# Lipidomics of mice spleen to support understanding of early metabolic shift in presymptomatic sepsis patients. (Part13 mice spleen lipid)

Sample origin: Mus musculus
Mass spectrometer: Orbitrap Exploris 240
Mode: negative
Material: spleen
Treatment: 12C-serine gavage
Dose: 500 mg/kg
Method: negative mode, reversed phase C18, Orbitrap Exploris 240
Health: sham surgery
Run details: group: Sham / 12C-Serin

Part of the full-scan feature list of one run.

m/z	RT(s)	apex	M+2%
317.072	177	2.4e5	-
232.764	177	2.3e5	-
689.137	177	1.9e5	-
768.053	177	1.5e5	-
638.834	177	1.5e5	-
1334.204	177	1.4e5	-
771.065	177	1.2e5	-
775.105	177	5.3e5	-
700.802	177	1.2e5	-
793.109	178	3.8e5	-
760.023	178	2.4e5	-
812.034	178	2.4e5	-
751.043	178	1.3e5	-
779.029	178	1.2e5	-
778.103	179	1.2e5	-
991.419	180	2.4e5	-
711.070	180	1.2e5	-
729.995	180	1.1e5	-
745.116	180	2.5e5	-
445.275	181	4.1e5	-
522.136	181	3.0e5	-
570.211	181	2.4e5	-
954.282	181	2.0e5	76
746.117	181	2.0e5	-
457.298	181	1.7e5	-
631.078	181	1.2e5	75
964.310	181	1.2e5	46
655.068	181	1.2e5	-
935.357	181	1.1e5	-
560.182	181	1.1e5	-
502.223	182	8.6e5	-
486.159	182	4.5e5	-
505.172	182	2.9e5	37
480.170	182	2.3e5	-
393.278	182	1.9e5	-
505.051	182	1.9e5	-
299.026	182	1.1e5	-
490.199	182	1.1e5	-
355.158	182	3.8e5	12
421.226	182	3.5e5	-
374.132	182	2.9e5	26
594.395	182	1.8e5	-
225.897	182	1.5e5	-
426.103	183	4.4e5	55
384.161	183	3.5e5	-
641.107	183	3.0e5	-
373.045	183	2.0e5	-
417.207	183	1.6e5	-
255.233	183	1.6e5	-
229.920	183	1.5e5	-
239.949	183	1.3e5	-
446.161	183	1.3e5	-
644.105	183	1.2e5	-
440.155	183	1.2e5	-
436.132	183	1.2e5	-
420.068	184	3.5e5	10
476.086	184	2.1e5	66
219.892	184	2.0e5	-
467.190	184	1.8e5	-
221.889	184	1.8e5	-
725.122	186	8.6e5	-
744.047	186	5.7e5	-
219.845	186	5.5e5	-
734.018	186	3.9e5	108
746.045	186	3.8e5	-
205.840	186	2.5e5	-
207.837	186	2.2e5	-
341.049	186	1.4e5	-
257.819	186	1.3e5	-
255.822	186	1.2e5	-
221.842	186	3.4e5	-
215.868	186	2.4e5	-
299.002	186	1.9e5	-
217.866	186	1.7e5	-
502.137	186	1.6e5	58
229.874	186	1.1e5	-
522.136	187	7.8e5	-
493.242	187	3.7e5	-
486.159	187	3.7e5	-
480.170	187	2.5e5	-
505.172	187	2.0e5	-
516.147	187	1.7e5	-
517.277	187	1.3e5	-
545.272	187	1.2e5	-
595.101	188	8.6e5	-
745.118	188	5.5e5	53
655.068	188	2.7e5	-
494.191	188	2.5e5	-
656.069	188	2.0e5	-
657.066	188	1.5e5	-
598.100	188	1.3e5	-
717.106	188	1.8e5	41
700.168	189	4.8e5	-
772.454	189	2.7e5	-
372.901	189	2.5e5	-
768.156	189	2.3e5	-
353.200	189	2.2e5	-
337.205	189	1.7e5	-
293.249	189	1.6e5	-
397.226	189	1.2e5	-
762.139	189	1.2e5	-
203.074	189	1.1e5	-
762.425	189	1.1e5	-
316.887	189	1.1e5	-
859.571	189	1.1e5	-
457.226	190	8.6e5	5
791.583	190	8.5e5	17
265.148	190	7.3e5	-
632.181	190	6.7e5	-
403.306	190	6.5e5	-
277.184	190	5.7e5	-
291.200	190	5.6e5	-
281.249	190	5.5e5	-
293.179	190	4.8e5	-
1470.181	190	3.6e5	23
309.174	190	3.4e5	-
445.275	190	3.3e5	20
305.215	190	3.2e5	-
457.297	190	3.2e5	-
739.567	190	2.9e5	-
807.577	190	2.7e5	-
781.557	190	2.6e5	44
843.489	190	2.5e5	31
541.257	190	2.5e5	-
1081.903	190	2.2e5	-
790.586	190	2.0e5	-
320.886	190	2.0e5	-
639.556	190	1.9e5	-
841.489	190	1.8e5	-
603.228	190	1.7e5	-
731.065	190	1.7e5	72
780.520	190	1.6e5	-
378.857	190	1.6e5	-
840.488	190	1.5e5	-
1005.499	190	1.5e5	-
440.223	190	1.4e5	-
310.870	190	1.3e5	-
836.143	190	1.2e5	-
508.281	190	1.2e5	-
1469.180	190	1.2e5	-
381.231	190	1.1e5	-
456.862	190	1.1e5	-
999.482	190	1.1e5	-
570.211	190	4.3e5	-
248.900	190	2.9e5	-
523.252	190	2.5e5	-
381.174	190	2.1e5	-
638.198	190	1.7e5	-
491.359	190	1.7e5	-
377.273	190	1.4e5	-
677.139	190	1.3e5	-
706.185	190	1.2e5	-
248.960	190	1.1e5	-
343.994	190	1.1e5	-
371.065	191	2.4e5	-
859.460	191	2.0e5	77
299.026	191	1.5e5	-
461.116	192	1.8e5	-
857.462	192	1.6e5	-
597.080	192	1.5e5	-
373.045	192	7.6e5	14
492.195	192	7.5e5	-
486.159	192	4.0e5	-
522.136	193	7.6e5	-
541.148	193	2.5e5	69
480.170	193	2.1e5	-
505.172	193	2.1e5	-
516.147	193	1.8e5	-
442.090	193	1.4e5	-
560.182	193	1.1e5	-
517.277	193	1.1e5	-
493.242	194	4.1e5	-
545.271	194	1.2e5	-
754.076	194	1.1e5	-
665.137	194	7.4e5	30
684.058	194	5.2e5	56
593.122	194	1.7e5	-
346.018	194	1.2e5	-
657.137	195	7.2e5	45
583.138	195	7.2e5	-
674.128	195	6.9e5	39
567.088	195	2.8e5	37
463.095	195	2.0e5	-
207.976	195	1.5e5	-
737.992	196	4.7e5	-
321.904	196	1.2e5	-
252.997	196	1.2e5	-
489.829	196	1.1e5	-
693.034	196	6.0e5	34
449.079	196	5.4e5	-
598.130	196	5.2e5	36
607.137	196	4.9e5	43
203.087	196	4.8e5	-
575.106	196	4.6e5	-
1124.187	196	4.1e5	94
720.010	196	4.0e5	68
658.004	196	3.3e5	-
678.061	196	3.1e5	-
730.039	196	2.7e5	55
203.074	196	2.4e5	-
